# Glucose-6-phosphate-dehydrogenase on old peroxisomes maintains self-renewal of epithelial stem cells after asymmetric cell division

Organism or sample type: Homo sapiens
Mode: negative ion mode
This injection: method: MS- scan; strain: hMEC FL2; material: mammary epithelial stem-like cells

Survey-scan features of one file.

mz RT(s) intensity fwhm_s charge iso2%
417.100 20 1.0e3 17 - -
455.100 36 1.7e4 14 - -
445.100 39 2.0e3 20 - -
403.100 84 1.8e3 31 - -
401.100 121 1.1e3 45 - -
573.300 168 2.4e4 34 1 -
572.300 171 2.0e3 25 - -
484.300 177 2.3e3 20 - -
485.300 179 2.9e4 28 1 -
417.100 283 1.5e3 20 - -
573.300 297 2.0e3 25 - -
419.100 334 1.2e3 17 - -
403.100 522 1.3e3 39 - -
429.100 566 1.2e3 22 - -
748.400 580 2.0e3 20 - -
403.100 594 1.2e3 22 - -
575.300 765 1.4e3 14 - -
549.100 900 1.6e3 28 - -
403.100 1169 1.3e3 22 - -
520.900 1301 1.9e3 39 - -
520.900 1379 1.6e3 87 - -
453.000 1422 7.4e2 11 - -
520.900 1478 9.2e2 17 - -
402.000 1478 7.1e2 25 - -
401.000 1497 7.4e2 36 - -
401.000 1525 7.9e2 20 - -
520.900 1528 1.4e3 84 - -
402.000 1539 5.4e2 28 - -
400.900 1584 1.2e3 31 - -
429.100 1635 9.8e2 34 - -
403.100 1682 1.3e3 34 - -
567.300 1685 1.1e3 31 - -
403.100 1752 1.3e3 22 - -
401.100 1794 1.2e3 28 - -
403.100 1800 1.4e3 36 - -
417.100 1890 1.1e3 28 - -
